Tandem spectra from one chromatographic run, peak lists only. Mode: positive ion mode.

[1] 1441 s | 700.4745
700.4730 (100), 698.9508 (10), 698.4927 (10), 698.4492 (8), 669.9481 (1), 669.4504 (6), 668.9490 (14), 668.4468 (21), 636.4270 (2), 430.9143 (5), 362.9272 (9), 309.2794 (2), 294.9401 (2), 226.9521 (17), 158.9642 (5), 90.9767 (10)

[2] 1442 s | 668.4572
668.4476 (100), 666.9423 (1), 309.2791 (1), 305.2480 (1), 226.9523 (1), 90.9771 (1)

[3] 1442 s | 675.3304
675.3302 (100), 644.3433 (14), 643.3400 (40), 642.3428 (36), 641.3407 (92), 302.0389 (12), 265.9629 (41), 239.1072 (62), 226.9522 (39), 129.9889 (12), 90.9762 (12)

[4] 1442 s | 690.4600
690.4603 (100), 688.4670 (1), 687.9671 (1), 310.2823 (1), 309.2797 (2), 305.2480 (1), 226.9522 (1), 95.0860 (1), 90.9768 (1)

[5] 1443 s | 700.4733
700.4734 (100), 698.9532 (6), 698.4915 (8), 698.4543 (7), 669.9514 (1), 669.4504 (3), 668.9493 (9), 668.4477 (10), 636.4263 (1), 430.9133 (4), 362.9264 (8), 309.2784 (1), 294.9387 (2), 226.9519 (14), 158.9634 (4), 90.9768 (8)

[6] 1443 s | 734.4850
734.4859 (100), 701.9829 (3), 701.4760 (7), 700.9742 (17), 700.4732 (19), 668.9487 (3), 668.4458 (5), 307.2641 (4), 256.9631 (3), 226.9530 (5), 90.9768 (3)

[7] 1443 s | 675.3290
675.3286 (100), 643.3401 (33), 642.3463 (35), 641.3403 (75), 636.4246 (12), 265.9631 (55), 239.1069 (37), 226.9515 (40), 90.9772 (20)

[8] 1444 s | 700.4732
700.4731 (100), 698.9521 (7), 698.4930 (10), 698.4487 (7), 669.4523 (3), 668.9484 (5), 668.4462 (8), 636.4261 (1), 430.9147 (5), 362.9267 (9), 309.2780 (2), 294.9395 (3), 226.9514 (19), 158.9644 (3), 90.9767 (10)

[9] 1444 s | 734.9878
734.9885 (100), 701.4769 (4), 700.9738 (9), 700.4719 (13), 699.9688 (2), 668.9477 (3), 668.4483 (3), 362.9268 (2), 256.9624 (2), 226.9518 (6), 90.9773 (3)

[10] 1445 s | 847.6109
847.6118 (100), 226.9513 (3)

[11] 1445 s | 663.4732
663.4724 (100), 661.9702 (7), 661.4667 (9), 309.2780 (3), 256.9623 (3), 226.9503 (2)

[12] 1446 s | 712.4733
712.4739 (100), 677.9526 (1), 677.4533 (1), 309.2795 (1), 305.2484 (1), 265.9626 (1), 226.9538 (1)

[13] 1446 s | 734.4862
734.4866 (100), 701.4741 (2), 700.9749 (5), 700.4730 (5), 699.9672 (2), 699.4644 (2), 668.9510 (1), 668.4454 (2), 307.2638 (2), 256.9632 (1), 226.9528 (2), 90.9769 (2)

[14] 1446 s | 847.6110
847.6116 (100), 226.9515 (4)

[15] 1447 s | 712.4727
712.4732 (100), 710.4780 (1), 709.9792 (1), 677.9504 (1), 310.2836 (1), 309.2788 (2), 305.2474 (1), 226.9513 (1)

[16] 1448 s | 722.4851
722.4872 (100), 720.9656 (17), 720.4641 (17), 691.9662 (3), 691.4667 (9), 690.9623 (21), 690.4611 (31), 226.9523 (4), 90.9765 (2)

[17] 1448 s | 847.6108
847.6108 (100), 713.4765 (3), 712.4727 (4), 226.9520 (3)

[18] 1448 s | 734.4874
734.4861 (100), 700.9771 (2), 700.4674 (3), 699.9616 (4), 699.4658 (3), 307.2618 (3), 256.9621 (4), 226.9528 (6), 90.9768 (5)

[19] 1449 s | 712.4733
712.4733 (100), 710.4850 (1), 709.9805 (2), 310.2818 (1), 309.2797 (2), 305.2492 (1), 226.9526 (1)

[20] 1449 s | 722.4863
722.4869 (100), 720.9661 (11), 720.4653 (11), 691.9697 (2), 691.4633 (5), 690.9617 (9), 690.4610 (13), 309.2787 (2), 226.9524 (2)

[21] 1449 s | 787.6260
787.6257 (100), 226.9510 (5)

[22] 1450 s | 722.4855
722.4867 (100), 720.9664 (7), 720.4630 (8), 691.4625 (2), 690.9625 (4), 690.4600 (7), 309.2785 (1), 226.9519 (3)

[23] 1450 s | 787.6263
787.6259 (100), 757.0025 (3), 226.9521 (5)

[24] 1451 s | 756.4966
756.4995 (100), 754.5104 (5), 723.4875 (9), 722.9875 (23), 722.4874 (23), 690.4601 (5), 226.9510 (8), 90.9761 (5)

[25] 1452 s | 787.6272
787.6260 (100), 757.0030 (4), 756.4985 (6), 722.4880 (2), 226.9520 (4), 90.9771 (3)

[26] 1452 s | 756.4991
756.4996 (100), 723.4896 (6), 722.9871 (10), 722.4861 (12), 690.4583 (4), 307.2648 (4), 226.9506 (4), 90.9769 (4)

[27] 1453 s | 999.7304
999.7305 (100), 226.9506 (3)

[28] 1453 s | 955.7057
955.7053 (100), 226.9517 (4)

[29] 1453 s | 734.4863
734.4865 (100), 309.2792 (2), 305.2481 (2), 226.9513 (3), 158.9639 (1), 120.9864 (1), 90.9768 (2)

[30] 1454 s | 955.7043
955.7056 (100), 362.9295 (2), 226.9516 (3)

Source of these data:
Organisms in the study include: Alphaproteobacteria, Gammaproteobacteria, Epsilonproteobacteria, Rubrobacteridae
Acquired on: maXis
Method: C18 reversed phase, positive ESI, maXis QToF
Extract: acetone extract of biomass
Material: bacterial cells
Title: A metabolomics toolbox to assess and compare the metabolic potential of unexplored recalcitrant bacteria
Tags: recalcitrant bacteria, marine bacteria, soil bacteria, novel bacteria species
MassIVE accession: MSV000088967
